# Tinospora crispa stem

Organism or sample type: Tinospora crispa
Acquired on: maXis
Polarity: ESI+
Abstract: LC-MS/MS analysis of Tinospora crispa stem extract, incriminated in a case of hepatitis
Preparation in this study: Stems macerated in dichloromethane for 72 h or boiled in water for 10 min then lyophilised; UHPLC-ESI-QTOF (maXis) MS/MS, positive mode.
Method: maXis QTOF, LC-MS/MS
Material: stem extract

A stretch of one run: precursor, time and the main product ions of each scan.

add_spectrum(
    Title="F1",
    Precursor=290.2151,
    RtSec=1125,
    mz_values=[234.089, 262.088, 132.888, 247.121, 235.078, 264.105, 158.890, 236.092, 263.092, 179.003, 192.933, 181.117, 213.109, 190.076, 272.812, 105.068, 159.103, 171.078, 143.885, 270.283, 112.084, 191.063],
    intensity_values=[100.0, 57.1, 55.4, 51.8, 45.5, 45.5, 40.2, 38.4, 38.4, 33.9, 33.0, 32.2, 32.2, 31.2, 30.3, 29.5, 29.5, 29.5, 27.7, 27.7, 26.8, 25.9]
)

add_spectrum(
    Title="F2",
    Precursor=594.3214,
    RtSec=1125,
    mz_values=[219.113, 299.300, 263.168, 330.930, 220.116, 392.793, 294.808, 338.128, 399.982, 455.711, 560.944, 452.708, 261.912, 342.171, 277.170, 428.703, 283.045, 406.156, 155.017, 409.253, 415.980, 459.958],
    intensity_values=[100.0, 42.5, 37.2, 35.4, 34.5, 32.8, 31.0, 31.0, 31.0, 31.0, 31.0, 30.1, 29.2, 29.2, 28.3, 28.3, 26.6, 26.6, 25.7, 25.7, 25.7, 25.7]
)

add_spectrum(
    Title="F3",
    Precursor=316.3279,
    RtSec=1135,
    mz_values=[166.862, 124.125, 136.040, 176.969, 95.011, 207.878, 249.221, 212.844, 175.910, 229.110, 265.252, 152.931, 298.309, 95.050, 186.830, 95.085, 170.896, 231.871, 302.305, 192.911, 158.903, 314.276],
    intensity_values=[100.0, 92.7, 92.7, 92.7, 87.8, 85.4, 80.5, 78.1, 75.6, 75.6, 75.6, 73.2, 73.2, 70.7, 70.7, 68.3, 68.3, 68.3, 68.3, 65.9, 63.4, 63.4]
)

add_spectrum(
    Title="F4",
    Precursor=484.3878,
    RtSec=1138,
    mz_values=[173.135, 185.156, 327.231, 363.821, 305.768, 170.119, 274.804, 384.292, 324.805, 270.941, 277.822, 397.115, 228.924, 298.958, 390.847, 458.248, 109.102, 93.067, 140.995, 287.119, 427.229, 286.916],
    intensity_values=[100.0, 52.2, 44.6, 43.5, 42.4, 41.3, 41.3, 41.3, 40.2, 39.1, 39.1, 39.1, 38.1, 38.1, 38.1, 38.1, 37.0, 35.9, 35.9, 35.9, 35.9, 34.8]
)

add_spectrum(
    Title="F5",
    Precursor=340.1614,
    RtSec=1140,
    mz_values=[117.090, 299.295, 264.112, 249.109, 294.116, 110.103, 97.099, 267.124, 265.123, 261.937, 310.110, 157.058, 196.007, 135.118, 129.055, 249.062, 98.067, 113.981, 221.079, 103.077, 175.862, 189.069],
    intensity_values=[100.0, 71.8, 67.9, 55.7, 55.0, 53.4, 45.0, 43.5, 37.4, 36.6, 35.9, 35.1, 32.8, 31.3, 30.5, 29.8, 29.0, 29.0, 29.0, 28.2, 28.2, 27.5]
)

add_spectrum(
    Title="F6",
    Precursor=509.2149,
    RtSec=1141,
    mz_values=[369.836, 483.760, 342.151, 351.783, 427.187, 248.808, 255.133, 308.090, 389.921, 125.032, 297.957, 318.238, 351.806, 368.840, 271.919, 293.149, 296.870, 467.074, 342.946, 347.824, 409.732, 367.194],
    intensity_values=[100.0, 97.9, 93.5, 93.5, 93.5, 89.1, 87.0, 84.8, 84.8, 80.4, 78.3, 76.1, 76.1, 73.9, 69.6, 69.6, 69.6, 67.4, 65.2, 65.2, 65.2, 63.0]
)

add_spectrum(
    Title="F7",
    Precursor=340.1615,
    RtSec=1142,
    mz_values=[193.086, 292.093, 172.074, 324.125, 294.115, 310.105, 299.291, 300.300, 103.074, 278.117, 133.064, 117.091, 221.084, 266.080, 311.114, 235.105, 279.123, 249.079, 306.120, 236.107, 215.899, 264.107],
    intensity_values=[100.0, 58.7, 52.5, 51.4, 50.2, 45.9, 42.0, 37.4, 34.6, 34.6, 27.6, 24.9, 24.5, 23.7, 21.8, 21.4, 20.6, 19.8, 19.5, 19.1, 18.7, 16.7]
)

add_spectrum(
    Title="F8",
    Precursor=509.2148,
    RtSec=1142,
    mz_values=[180.113, 170.856, 384.824, 432.195, 328.289, 264.984, 507.318, 357.741, 341.156, 297.837, 205.038, 326.884, 356.896, 300.878, 479.153, 319.872, 356.008, 494.182, 394.297, 140.070, 166.975, 368.856],
    intensity_values=[100.0, 86.5, 78.0, 78.0, 72.9, 71.2, 69.5, 67.8, 66.1, 64.4, 62.7, 61.0, 61.0, 59.3, 59.3, 57.6, 57.6, 57.6, 55.9, 54.2, 54.2, 54.2]
)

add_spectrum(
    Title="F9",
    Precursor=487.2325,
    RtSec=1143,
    mz_values=[340.154, 471.190, 341.157, 319.142, 294.110, 472.195, 172.078, 193.087, 279.123, 441.146, 320.147, 325.129, 409.153, 295.113, 442.149, 278.084, 293.096, 293.914, 306.114, 292.093],
    intensity_values=[100.0, 36.0, 26.9, 12.4, 10.7, 10.4, 9.2, 8.8, 7.7, 4.6, 4.0, 3.9, 3.6, 3.5, 3.4, 3.2, 3.1, 3.1, 3.1, 3.1]
)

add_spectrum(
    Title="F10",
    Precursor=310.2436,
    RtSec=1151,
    mz_values=[247.205, 131.085, 149.095, 135.115, 117.068, 121.099, 133.104, 120.086, 220.928, 145.104, 161.127, 272.879, 123.115, 123.080, 124.120, 137.096, 109.031, 128.116, 149.171, 155.082, 206.167, 135.041],
    intensity_values=[100.0, 28.5, 26.6, 20.7, 17.7, 17.5, 16.9, 14.8, 12.9, 12.6, 12.1, 11.8, 11.0, 10.5, 10.2, 10.2, 9.9, 9.9, 9.7, 9.7, 9.7, 9.1]
)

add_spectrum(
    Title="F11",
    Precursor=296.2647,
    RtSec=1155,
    mz_values=[103.075, 158.926, 97.064, 93.071, 167.959, 111.082, 117.072, 95.086, 134.888, 151.114, 238.955, 117.092, 118.969, 119.085, 147.051, 159.981, 184.829, 203.110, 222.942, 182.150, 196.168, 227.020],
    intensity_values=[100.0, 60.0, 48.8, 46.4, 40.0, 36.8, 36.8, 34.4, 34.4, 32.0, 30.4, 29.6, 28.0, 28.0, 28.0, 28.0, 28.0, 28.0, 28.0, 26.4, 26.4, 26.4]
)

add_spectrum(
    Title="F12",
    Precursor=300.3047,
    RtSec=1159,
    mz_values=[103.075, 131.107, 117.091, 147.118, 95.085, 105.072, 163.151, 152.954, 119.084, 97.067, 211.906, 123.120, 174.896, 238.821, 113.059, 104.067, 194.950, 101.059, 153.975, 131.971, 141.901, 188.878],
    intensity_values=[100.0, 47.0, 46.0, 34.8, 32.3, 31.8, 26.8, 23.2, 22.7, 21.7, 21.7, 20.2, 19.7, 19.7, 19.2, 18.7, 18.7, 17.7, 17.7, 17.2, 16.7, 16.7]
)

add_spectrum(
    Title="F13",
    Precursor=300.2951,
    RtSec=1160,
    mz_values=[104.073, 103.075, 153.004, 117.091, 125.096, 163.147, 105.069, 125.137, 194.941, 259.917, 135.082, 216.892, 117.935, 156.891, 203.938, 111.079, 184.831, 196.974, 243.041, 109.103, 184.958, 95.084],
    intensity_values=[100.0, 86.1, 52.2, 45.2, 45.2, 44.3, 42.6, 41.7, 41.7, 41.7, 39.1, 39.1, 33.9, 33.9, 33.9, 32.2, 32.2, 31.3, 30.4, 29.6, 29.6, 28.7]
)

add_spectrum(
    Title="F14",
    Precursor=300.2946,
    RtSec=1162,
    mz_values=[103.075, 117.088, 93.071, 141.895, 183.119, 97.064, 109.079, 265.255, 109.100, 100.991, 151.024, 105.068, 123.118, 129.051, 130.925, 145.898, 95.085, 97.967, 104.069, 111.081, 146.057, 239.938],
    intensity_values=[100.0, 38.1, 30.5, 24.4, 23.4, 19.8, 19.8, 19.8, 19.3, 18.3, 18.3, 17.8, 16.7, 16.7, 16.7, 16.7, 16.2, 16.2, 16.2, 16.2, 16.2, 16.2]
)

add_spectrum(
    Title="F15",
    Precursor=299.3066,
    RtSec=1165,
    mz_values=[103.076, 117.090, 93.070, 121.099, 210.926, 202.894, 154.942, 236.144, 174.899, 202.873, 150.137, 95.084, 107.084, 156.980, 177.164, 225.886, 240.907, 252.095, 198.967, 208.863, 216.994, 206.886],
    intensity_values=[100.0, 36.6, 36.0, 32.9, 27.3, 26.1, 25.5, 25.5, 23.6, 23.0, 22.4, 21.7, 21.7, 20.5, 20.5, 20.5, 19.9, 19.9, 16.8, 16.8, 16.1, 15.5]
)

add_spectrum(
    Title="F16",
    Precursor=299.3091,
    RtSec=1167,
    mz_values=[103.076, 95.087, 117.091, 107.087, 197.010, 144.940, 158.927, 164.949, 113.059, 166.981, 150.969, 121.102, 141.065, 200.914, 101.963, 259.874, 192.029, 198.878, 217.015, 260.943, 123.084, 109.099],
    intensity_values=[100.0, 56.8, 44.1, 40.9, 22.7, 18.6, 18.6, 18.2, 17.7, 17.7, 16.8, 16.4, 16.4, 16.4, 15.9, 15.9, 15.0, 14.1, 14.1, 14.1, 13.6, 13.2]
)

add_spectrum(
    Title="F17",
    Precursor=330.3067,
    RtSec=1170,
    mz_values=[282.281, 264.268, 266.285, 270.276, 187.152, 176.106, 223.068, 96.085, 97.029, 300.290, 242.850, 168.964, 270.922, 294.306, 269.267, 267.290, 258.885, 295.286, 97.992, 132.965, 135.115, 205.195],
    intensity_values=[100.0, 50.8, 43.3, 41.7, 28.9, 25.7, 25.7, 25.1, 25.1, 24.6, 23.0, 22.5, 21.9, 21.4, 20.8, 20.3, 19.8, 19.8, 19.3, 19.3, 18.7, 18.7]
)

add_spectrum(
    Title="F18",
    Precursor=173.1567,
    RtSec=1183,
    mz_values=[90.903, 92.902, 100.931, 88.990, 131.937, 96.935, 130.966, 113.965, 116.974, 93.018, 101.931, 91.090],
    intensity_values=[100.0, 45.6, 42.1, 34.2, 27.2, 26.3, 26.3, 20.2, 15.8, 7.9, 7.9, 5.3]
)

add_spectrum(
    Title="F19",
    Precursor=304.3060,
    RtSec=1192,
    mz_values=[304.304, 212.239, 91.054, 113.059, 171.014, 192.909, 202.990, 211.098, 213.242, 220.908, 225.107, 202.907, 114.059, 187.908, 92.057, 112.991, 169.877, 265.122, 95.087, 165.161, 264.790, 231.082],
    intensity_values=[100.0, 98.3, 65.9, 31.2, 23.9, 22.7, 21.6, 21.6, 21.6, 21.6, 21.6, 20.5, 19.9, 19.9, 18.8, 18.2, 18.2, 18.2, 17.6, 17.6, 17.6, 17.0]
)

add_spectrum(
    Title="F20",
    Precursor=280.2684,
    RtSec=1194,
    mz_values=[95.085, 105.070, 119.086, 109.100, 107.086, 121.101, 133.100, 97.064, 97.100, 111.080, 93.071, 123.115, 91.054, 184.829, 120.088, 108.089, 128.105, 150.026, 161.133, 135.116, 134.105, 245.224],
    intensity_values=[100.0, 84.5, 66.3, 59.3, 55.6, 51.9, 42.1, 40.4, 35.7, 26.6, 22.6, 22.2, 21.2, 21.2, 20.9, 19.2, 17.5, 16.2, 16.2, 15.5, 15.1, 15.1]
)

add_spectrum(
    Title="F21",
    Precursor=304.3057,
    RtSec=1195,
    mz_values=[212.234, 213.237, 286.271, 91.052, 212.887, 269.846, 115.974, 113.060, 124.898, 155.022, 222.969, 276.996, 179.177, 186.923, 145.858, 245.848, 195.031, 156.888, 231.140, 249.877, 167.942, 174.907],
    intensity_values=[100.0, 31.7, 31.7, 29.9, 24.4, 23.8, 23.2, 22.6, 22.6, 20.1, 20.1, 20.1, 19.5, 19.5, 18.9, 18.9, 18.3, 17.7, 17.7, 17.7, 16.5, 16.5]
)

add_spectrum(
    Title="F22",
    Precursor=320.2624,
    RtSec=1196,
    mz_values=[225.883, 263.904, 133.065, 233.971, 119.086, 168.993, 239.067, 134.908, 137.137, 208.111, 202.842, 151.023, 223.028, 93.068, 159.900, 207.831, 252.962, 291.808, 224.892, 261.861, 140.001, 178.972],
    intensity_values=[100.0, 96.0, 88.0, 80.0, 74.0, 74.0, 70.0, 66.0, 66.0, 66.0, 60.0, 58.0, 58.0, 56.0, 56.0, 56.0, 54.0, 54.0, 50.0, 50.0, 48.0, 48.0]
)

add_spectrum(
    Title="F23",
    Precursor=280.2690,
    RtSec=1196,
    mz_values=[109.101, 105.069, 95.085, 119.086, 107.086, 133.101, 91.053, 121.102, 149.023, 123.115, 93.070, 97.100, 111.080, 161.132, 97.067, 137.134, 109.066, 92.055, 147.117, 245.226, 96.088, 123.079],
    intensity_values=[100.0, 87.2, 84.5, 77.3, 69.2, 53.2, 47.3, 26.8, 24.6, 22.5, 20.7, 19.6, 18.9, 17.1, 16.6, 14.7, 14.6, 13.0, 12.4, 12.2, 11.3, 11.3]
)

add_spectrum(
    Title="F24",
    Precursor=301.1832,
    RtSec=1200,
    mz_values=[121.100, 103.074, 152.878, 175.006, 107.086, 192.918, 247.122, 129.072, 146.016, 212.234, 148.969, 149.983, 167.107, 104.078, 143.862, 105.019, 204.139, 101.061, 100.109, 125.128, 162.974, 172.860],
    intensity_values=[100.0, 57.4, 48.7, 46.1, 43.5, 38.3, 34.8, 33.9, 33.0, 33.0, 31.3, 31.3, 30.4, 29.6, 29.6, 28.7, 28.7, 27.8, 27.0, 27.0, 26.1, 26.1]
)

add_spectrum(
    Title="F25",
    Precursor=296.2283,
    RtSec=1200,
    mz_values=[107.049, 108.052, 117.090, 244.935, 248.020, 202.871, 174.018, 116.052, 134.979, 137.113, 101.973, 112.063, 190.876, 97.070, 97.101, 280.872, 135.113, 178.897, 184.955, 111.082, 103.074, 117.996],
    intensity_values=[100.0, 24.3, 14.7, 14.2, 13.4, 12.4, 12.1, 11.6, 11.4, 11.4, 10.3, 9.8, 9.8, 9.6, 9.3, 9.3, 9.0, 9.0, 8.8, 8.5, 8.0, 8.0]
)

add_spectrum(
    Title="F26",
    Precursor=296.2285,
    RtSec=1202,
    mz_values=[107.048, 117.092, 128.966, 123.119, 158.925, 159.081, 213.902, 140.915, 227.040, 103.074, 110.952, 93.069, 121.064, 108.056, 190.879, 131.084, 166.996, 226.133, 253.050, 161.133, 190.942, 233.933],
    intensity_values=[100.0, 17.0, 13.6, 12.7, 12.7, 12.7, 12.4, 12.1, 12.1, 11.8, 11.5, 11.1, 11.1, 10.8, 10.8, 10.5, 9.9, 9.9, 9.9, 9.6, 9.3, 9.3]
)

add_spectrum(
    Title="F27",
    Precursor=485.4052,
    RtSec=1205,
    mz_values=[170.117, 263.238, 245.224, 133.103, 149.132, 153.093, 405.807, 393.176, 225.903, 204.840, 175.098, 262.982, 436.674, 101.006, 119.087, 334.850, 253.257, 295.834, 299.263, 410.752, 109.065, 133.084],
    intensity_values=[100.0, 38.3, 33.8, 29.3, 27.4, 27.4, 26.9, 25.9, 22.4, 21.9, 21.4, 21.4, 20.9, 20.4, 20.4, 20.4, 19.9, 19.9, 19.9, 19.4, 18.4, 18.4]
)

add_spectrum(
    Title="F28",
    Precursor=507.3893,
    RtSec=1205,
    mz_values=[210.113, 320.254, 321.261, 451.315, 192.944, 374.197, 149.018, 327.813, 263.881, 297.118, 297.770, 91.054, 190.873, 239.162, 290.870, 337.822, 345.238, 392.926, 276.101, 279.107, 344.911, 267.112],
    intensity_values=[100.0, 70.5, 49.6, 46.1, 37.4, 35.7, 33.9, 33.1, 32.2, 32.2, 32.2, 31.3, 30.4, 30.4, 30.4, 30.4, 30.4, 30.4, 29.6, 29.6, 29.6, 28.7]
)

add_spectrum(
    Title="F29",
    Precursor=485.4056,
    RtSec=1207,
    mz_values=[170.117, 133.100, 263.235, 322.689, 265.112, 109.102, 189.940, 137.096, 292.908, 139.005, 220.896, 405.910, 282.924, 155.143, 159.117, 173.116, 247.854, 135.091, 172.990, 250.822, 446.866, 188.015],
    intensity_values=[100.0, 33.5, 30.6, 23.3, 21.9, 20.9, 20.9, 19.9, 19.9, 18.0, 18.0, 18.0, 17.5, 17.0, 17.0, 17.0, 17.0, 16.0, 16.0, 16.0, 16.0, 15.5]
)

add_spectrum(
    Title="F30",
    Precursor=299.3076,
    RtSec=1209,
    mz_values=[103.076, 109.102, 107.083, 121.101, 207.876, 210.907, 117.090, 131.107, 239.040, 154.891, 111.081, 123.959, 203.067, 153.127, 120.911, 125.094, 258.973, 105.069, 186.928, 95.041, 134.978, 206.977],
    intensity_values=[100.0, 63.5, 57.0, 39.7, 37.2, 35.9, 34.6, 33.3, 25.6, 25.0, 23.1, 23.1, 23.1, 22.4, 21.8, 21.8, 21.8, 21.2, 21.2, 20.5, 20.5, 20.5]
)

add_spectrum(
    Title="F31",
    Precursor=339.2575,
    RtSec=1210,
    mz_values=[299.297, 97.101, 139.111, 111.079, 101.058, 135.117, 192.884, 235.005, 171.016, 191.981, 180.015, 229.107, 133.102, 149.131, 110.104, 133.064, 272.106, 287.798, 103.073, 147.937, 186.150, 263.017],
    intensity_values=[100.0, 55.0, 47.0, 43.6, 42.9, 36.2, 36.2, 32.2, 27.5, 26.9, 26.2, 26.2, 24.8, 24.8, 24.2, 22.8, 22.8, 22.1, 21.5, 21.5, 21.5, 21.5]
)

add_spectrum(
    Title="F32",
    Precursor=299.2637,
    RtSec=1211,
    mz_values=[117.090, 93.070, 103.073, 131.107, 97.100, 209.892, 181.060, 111.116, 136.124, 159.117, 122.109, 135.116, 207.036, 125.996, 251.128, 172.973, 91.060, 115.956, 207.930, 214.879, 281.054, 202.877],
    intensity_values=[100.0, 77.9, 58.0, 58.0, 51.9, 34.4, 29.8, 29.0, 29.0, 29.0, 27.5, 27.5, 27.5, 26.7, 26.7, 26.0, 25.2, 23.7, 22.9, 22.9, 22.9, 20.6]
)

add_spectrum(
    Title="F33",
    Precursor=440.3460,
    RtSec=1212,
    mz_values=[426.017, 271.827, 198.860, 142.024, 207.213, 348.830, 97.064, 140.067, 245.225, 135.116, 163.070, 226.833, 381.191, 401.175, 359.864, 187.150, 208.944, 133.083, 369.154, 173.133, 287.797, 299.817],
    intensity_values=[100.0, 38.2, 35.0, 33.3, 33.3, 33.3, 32.5, 32.5, 32.5, 31.7, 30.9, 30.9, 30.1, 29.3, 26.8, 25.2, 25.2, 24.4, 24.4, 23.6, 23.6, 23.6]
)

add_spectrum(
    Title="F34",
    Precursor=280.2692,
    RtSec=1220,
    mz_values=[95.085, 105.070, 133.100, 91.055, 109.100, 93.070, 147.116, 137.096, 135.116, 174.903, 165.161, 126.129, 97.063, 238.261, 92.055, 219.209, 146.108, 104.059, 112.077, 130.913, 98.098, 111.079],
    intensity_values=[100.0, 62.1, 57.9, 42.1, 34.5, 26.0, 23.6, 23.1, 16.8, 14.8, 13.4, 11.4, 11.2, 11.2, 9.7, 9.7, 9.5, 9.2, 9.2, 9.2, 9.0, 9.0]
)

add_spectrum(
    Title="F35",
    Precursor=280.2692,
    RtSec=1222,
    mz_values=[95.086, 105.070, 133.102, 91.054, 109.101, 107.086, 121.101, 119.087, 120.088, 93.070, 147.118, 111.083, 135.114, 123.116, 148.117, 92.057, 97.103, 137.095, 114.092, 137.132, 97.063, 122.106],
    intensity_values=[100.0, 71.9, 63.8, 59.9, 51.5, 50.8, 35.9, 25.1, 22.6, 18.9, 17.8, 17.0, 16.8, 15.7, 14.5, 13.6, 12.5, 12.0, 11.8, 11.3, 10.3, 10.1]
)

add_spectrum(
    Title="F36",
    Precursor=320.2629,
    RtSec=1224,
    mz_values=[320.261, 202.877, 231.006, 183.120, 200.922, 135.117, 300.985, 116.052, 156.891, 149.047, 197.915, 301.053, 185.894, 221.132, 230.068, 168.861, 220.906, 232.854, 265.145, 166.944, 198.840, 250.950],
    intensity_values=[100.0, 56.9, 55.6, 52.8, 51.4, 48.6, 43.1, 41.7, 41.7, 40.3, 40.3, 40.3, 37.5, 37.5, 36.1, 34.7, 34.7, 33.3, 33.3, 31.9, 31.9, 31.9]
)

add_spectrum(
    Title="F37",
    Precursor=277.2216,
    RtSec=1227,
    mz_values=[107.084, 121.099, 213.935, 123.080, 149.026, 125.056, 168.925, 126.095, 128.046, 216.941, 146.021, 151.929, 177.913, 180.103, 202.168, 265.177, 129.022, 135.117, 105.069, 216.922, 132.901, 173.130],
    intensity_values=[100.0, 52.8, 42.3, 34.2, 33.3, 29.3, 28.5, 27.6, 26.8, 26.8, 26.0, 26.0, 26.0, 26.0, 26.0, 26.0, 25.2, 25.2, 24.4, 23.6, 22.8, 22.8]
)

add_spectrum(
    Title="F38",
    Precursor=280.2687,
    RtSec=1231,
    mz_values=[95.085, 119.085, 105.070, 109.102, 91.055, 133.100, 93.070, 106.073, 121.102, 135.116, 107.086, 95.046, 149.061, 96.089, 100.073, 154.121, 162.136, 99.099, 110.105, 151.110, 123.081, 125.098],
    intensity_values=[100.0, 70.4, 65.4, 60.4, 50.9, 45.8, 37.0, 36.1, 31.7, 29.9, 29.3, 21.6, 18.9, 18.3, 18.3, 16.0, 16.0, 15.4, 15.1, 15.1, 14.5, 13.9]
)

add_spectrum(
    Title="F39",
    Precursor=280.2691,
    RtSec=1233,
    mz_values=[95.085, 109.101, 119.085, 105.070, 91.054, 107.085, 147.115, 121.103, 123.117, 128.108, 161.133, 133.101, 93.068, 135.118, 137.096, 100.076, 98.103, 120.093, 110.104, 123.081, 235.129, 97.098],
    intensity_values=[100.0, 63.2, 48.3, 35.9, 32.2, 30.1, 29.0, 18.2, 18.2, 15.2, 13.3, 13.0, 12.1, 12.0, 10.5, 8.1, 7.7, 7.7, 7.5, 7.5, 7.2, 7.1]
)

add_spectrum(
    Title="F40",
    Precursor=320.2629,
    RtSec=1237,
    mz_values=[169.034, 194.921, 113.963, 97.965, 216.920, 156.133, 204.844, 135.030, 112.061, 231.938, 164.109, 273.168, 143.973, 152.022, 167.926, 149.094, 170.009, 173.980, 95.011, 96.090, 116.000, 163.148],
    intensity_values=[100.0, 89.9, 80.0, 75.0, 75.0, 73.3, 70.0, 61.6, 60.0, 60.0, 56.7, 55.0, 53.3, 53.3, 53.3, 51.7, 48.3, 46.7, 45.0, 45.0, 45.0, 45.0]
)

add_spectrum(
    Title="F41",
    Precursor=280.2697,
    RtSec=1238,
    mz_values=[105.070, 109.100, 95.085, 119.085, 133.100, 121.102, 107.084, 91.053, 123.118, 93.071, 97.065, 109.063, 110.104, 161.131, 111.081, 151.110, 189.164, 147.115, 123.079, 131.089, 149.132, 156.893],
    intensity_values=[100.0, 93.6, 78.9, 60.6, 58.0, 47.4, 45.5, 42.9, 32.1, 31.1, 30.1, 29.2, 28.9, 24.0, 21.8, 21.8, 21.8, 17.9, 17.6, 17.3, 17.3, 16.3]
)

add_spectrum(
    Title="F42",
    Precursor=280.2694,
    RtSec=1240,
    mz_values=[149.022, 109.102, 95.085, 149.133, 133.099, 121.102, 120.091, 121.030, 91.054, 119.085, 141.130, 260.240, 95.057, 220.809, 167.947, 275.867, 107.085, 114.091, 192.908, 161.918, 122.101, 223.029],
    intensity_values=[100.0, 86.3, 70.8, 44.7, 40.5, 39.3, 35.1, 32.7, 27.4, 26.2, 25.6, 25.6, 25.0, 25.0, 24.4, 24.4, 23.8, 23.2, 23.2, 22.0, 21.4, 20.8]
)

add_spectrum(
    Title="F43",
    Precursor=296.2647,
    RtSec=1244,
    mz_values=[95.085, 117.090, 103.074, 121.100, 109.101, 101.951, 121.063, 147.117, 176.934, 153.984, 126.971, 245.908, 203.149, 118.042, 139.126, 172.901, 108.085, 220.087, 226.883, 135.118, 173.967, 112.999],
    intensity_values=[100.0, 73.8, 73.1, 56.4, 51.7, 49.0, 45.0, 37.6, 31.5, 29.5, 28.2, 28.2, 27.5, 26.9, 25.5, 25.5, 24.8, 24.8, 24.8, 24.2, 23.5, 22.8]
)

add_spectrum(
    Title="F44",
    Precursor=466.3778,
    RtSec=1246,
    mz_values=[384.290, 173.132, 385.294, 426.008, 386.299, 255.210, 379.944, 121.101, 102.090, 367.798, 206.887, 208.961, 236.170, 383.233, 379.081, 181.049, 327.237, 158.906, 186.137, 246.942, 397.311, 370.149],
    intensity_values=[100.0, 53.3, 46.0, 9.4, 8.7, 7.7, 5.7, 5.6, 5.5, 5.5, 5.3, 5.3, 5.3, 5.2, 5.1, 4.9, 4.9, 4.8, 4.8, 4.8, 4.8, 4.7]
)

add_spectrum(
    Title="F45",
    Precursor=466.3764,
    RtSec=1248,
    mz_values=[384.291, 173.132, 426.013, 242.789, 384.247, 186.137, 168.857, 313.835, 302.794, 308.828, 386.292, 105.069, 133.085, 353.795, 314.817, 367.172, 256.866, 142.121, 348.851, 166.942, 225.010, 304.190],
    intensity_values=[100.0, 60.0, 42.0, 34.9, 23.6, 23.1, 22.6, 22.6, 22.0, 21.0, 20.5, 20.0, 19.0, 19.0, 18.5, 18.5, 17.9, 17.4, 17.4, 16.9, 16.9, 16.9]
)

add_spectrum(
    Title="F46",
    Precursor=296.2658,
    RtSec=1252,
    mz_values=[95.086, 123.116, 103.077, 149.132, 113.096, 133.100, 266.985, 155.109, 265.016, 122.102, 149.067, 283.026, 111.081, 159.116, 170.931, 109.100, 117.090, 151.114, 232.928, 163.019, 135.115, 158.926],
    intensity_values=[100.0, 76.0, 68.0, 43.2, 42.4, 38.4, 36.0, 34.4, 34.4, 32.8, 32.0, 32.0, 30.4, 30.4, 30.4, 29.6, 29.6, 29.6, 29.6, 28.0, 27.2, 27.2]
)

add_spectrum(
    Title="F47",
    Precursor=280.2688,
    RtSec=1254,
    mz_values=[109.102, 95.085, 119.084, 107.084, 147.116, 131.086, 149.022, 121.099, 156.890, 219.097, 135.115, 137.097, 171.037, 167.918, 174.996, 98.095, 111.115, 189.158, 113.042, 133.099, 236.116, 165.135],
    intensity_values=[100.0, 90.1, 40.6, 36.5, 32.4, 30.2, 29.7, 24.3, 24.3, 23.4, 23.0, 21.2, 20.7, 20.3, 18.0, 17.6, 17.6, 17.1, 16.7, 16.7, 16.7, 15.8]
)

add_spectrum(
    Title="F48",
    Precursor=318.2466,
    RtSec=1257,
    mz_values=[153.003, 197.086, 180.866, 154.122, 236.144, 190.869, 222.909, 272.208, 127.050, 264.901, 135.928, 232.171, 247.240, 106.072, 247.108, 95.010, 132.940, 235.102, 181.970, 273.052, 133.100, 195.840],
    intensity_values=[100.0, 97.8, 91.1, 84.4, 84.4, 82.2, 82.2, 82.2, 80.0, 80.0, 75.5, 75.5, 75.5, 73.3, 73.3, 71.1, 71.1, 71.1, 68.9, 68.9, 66.6, 66.6]
)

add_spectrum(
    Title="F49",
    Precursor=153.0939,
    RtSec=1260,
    mz_values=[138.070, 125.107, 96.083, 126.114, 137.058, 98.081, 137.107, 97.074, 92.902, 111.091, 105.069, 120.054, 94.897, 119.965, 93.972, 95.046],
    intensity_values=[100.0, 68.2, 58.7, 58.7, 58.7, 55.5, 54.0, 52.4, 46.0, 46.0, 39.7, 34.9, 25.4, 25.4, 20.6, 15.9]
)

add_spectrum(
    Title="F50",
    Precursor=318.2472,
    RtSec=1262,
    mz_values=[166.866, 197.128, 169.047, 299.190, 97.988, 131.930, 139.077, 228.979, 165.095, 91.052, 105.032, 190.873, 105.934, 189.875, 192.910, 220.921, 275.242, 225.876, 238.937, 208.881, 150.097, 240.950],
    intensity_values=[100.0, 95.5, 93.3, 88.9, 82.2, 75.6, 75.6, 73.3, 71.1, 66.7, 66.7, 64.5, 62.2, 62.2, 62.2, 62.2, 62.2, 60.0, 60.0, 57.8, 55.6, 55.6]
)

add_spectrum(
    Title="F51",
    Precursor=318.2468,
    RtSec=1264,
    mz_values=[217.899, 150.892, 151.025, 95.049, 237.125, 235.949, 236.109, 253.196, 193.917, 285.175, 111.115, 121.012, 156.867, 281.870, 245.234, 201.862, 219.128, 113.873, 220.906, 264.265, 275.032, 173.869],
    intensity_values=[100.0, 93.9, 91.8, 83.6, 83.6, 81.6, 77.5, 75.5, 71.4, 71.4, 65.3, 65.3, 65.3, 65.3, 61.2, 59.2, 59.2, 57.1, 57.1, 57.1, 57.1, 55.1]
)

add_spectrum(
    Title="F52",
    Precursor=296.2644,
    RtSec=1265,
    mz_values=[169.122, 95.085, 109.101, 107.085, 135.116, 127.112, 91.055, 119.085, 121.101, 93.071, 159.117, 96.089, 131.085, 137.096, 136.119, 133.101, 195.175, 111.079, 181.157, 153.124, 281.084, 123.116],
    intensity_values=[100.0, 70.0, 59.6, 57.3, 50.5, 48.5, 39.8, 27.0, 26.5, 21.8, 21.4, 20.3, 20.0, 17.0, 15.7, 15.3, 14.0, 12.8, 11.7, 10.6, 10.4, 9.7]
)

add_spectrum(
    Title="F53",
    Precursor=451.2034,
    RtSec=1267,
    mz_values=[405.163, 369.136, 388.156, 351.132, 196.895, 370.162, 423.169, 324.836, 245.004, 317.205, 172.132, 222.971, 387.149, 273.088, 282.971, 397.247, 144.959, 259.098, 342.916, 135.115, 400.789, 415.201],
    intensity_values=[100.0, 83.5, 70.5, 52.2, 41.7, 41.7, 39.1, 38.3, 36.5, 36.5, 35.6, 34.8, 34.8, 33.9, 33.9, 33.9, 31.3, 31.3, 31.3, 30.4, 30.4, 30.4]
)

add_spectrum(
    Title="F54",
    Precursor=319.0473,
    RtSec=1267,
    mz_values=[116.052, 186.901, 242.931, 143.089, 116.073, 149.994, 192.863, 294.886, 133.107, 158.927, 237.879, 121.015, 277.008, 128.056, 268.859, 105.019, 201.841, 245.826, 200.909, 222.970, 230.148, 230.852],
    intensity_values=[100.0, 45.3, 35.0, 30.7, 29.9, 29.9, 27.7, 27.7, 26.3, 26.3, 25.5, 24.8, 24.8, 22.6, 22.6, 21.9, 21.2, 21.2, 20.4, 20.4, 20.4, 20.4]
)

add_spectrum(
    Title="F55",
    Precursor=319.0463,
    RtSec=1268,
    mz_values=[116.053, 151.073, 135.032, 174.877, 148.933, 97.062, 199.058, 262.887, 256.809, 113.987, 133.062, 174.919, 222.973, 156.971, 181.114, 178.862, 229.899, 270.924, 130.887, 148.027, 171.013, 176.876],
    intensity_values=[100.0, 23.1, 20.8, 20.8, 20.4, 19.9, 19.9, 19.0, 18.5, 18.1, 17.6, 16.7, 16.7, 16.2, 15.7, 15.3, 15.3, 14.4, 13.9, 13.9, 13.9, 13.4]
)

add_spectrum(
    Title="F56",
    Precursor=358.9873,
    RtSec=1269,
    mz_values=[116.052, 322.167, 134.940, 264.912, 260.838, 240.831, 287.025, 246.862, 300.302, 88.022, 156.886, 174.031, 217.051, 245.035, 115.980, 242.828, 341.241, 245.840, 178.934, 233.003, 268.998, 339.827],
    intensity_values=[100.0, 21.1, 17.4, 16.5, 16.1, 15.7, 15.3, 14.9, 14.9, 13.2, 12.8, 12.4, 12.4, 12.4, 12.0, 12.0, 11.6, 10.7, 10.3, 10.3, 10.3, 10.3]
)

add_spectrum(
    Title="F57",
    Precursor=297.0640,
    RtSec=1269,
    mz_values=[116.053, 148.025, 95.087, 107.086, 135.119, 149.025, 103.075, 118.048, 167.143, 117.056, 104.052, 117.091, 91.053, 139.110],
    intensity_values=[100.0, 86.5, 10.5, 7.2, 6.2, 5.6, 5.3, 4.9, 3.9, 3.8, 3.5, 3.3, 3.3, 3.1]
)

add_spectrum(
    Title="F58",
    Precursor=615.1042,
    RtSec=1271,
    mz_values=[319.040, 171.014, 321.036, 318.241, 320.043, 173.013, 172.017, 116.054, 317.207, 357.148],
    intensity_values=[100.0, 88.8, 21.3, 18.4, 13.9, 7.0, 5.8, 5.2, 4.5, 3.2]
)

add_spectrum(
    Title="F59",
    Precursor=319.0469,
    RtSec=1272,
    mz_values=[116.053, 135.028, 246.907, 212.938, 181.834, 309.215, 118.048, 208.886, 259.066, 132.922, 155.026, 177.128, 171.015, 201.093, 244.881, 184.830, 185.893, 200.924, 88.024, 283.180, 169.037, 117.053],
    intensity_values=[100.0, 25.5, 22.1, 18.7, 17.9, 17.0, 16.6, 15.3, 15.3, 14.9, 14.0, 13.6, 13.2, 13.2, 12.8, 12.3, 12.3, 12.3, 11.9, 11.9, 11.5, 11.1]
)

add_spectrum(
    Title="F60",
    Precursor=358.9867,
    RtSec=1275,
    mz_values=[116.052, 177.889, 234.932, 231.011, 250.145, 224.824, 325.362, 94.071, 99.985, 356.255, 355.789, 285.169, 105.033, 128.986, 284.949, 309.155, 149.939, 208.883, 300.150, 103.078, 110.058, 184.830],
    intensity_values=[100.0, 16.1, 14.8, 14.1, 13.8, 13.4, 13.1, 12.8, 12.4, 11.7, 11.4, 11.1, 10.7, 10.7, 10.7, 10.7, 10.4, 10.4, 10.4, 9.7, 9.7, 9.7]
)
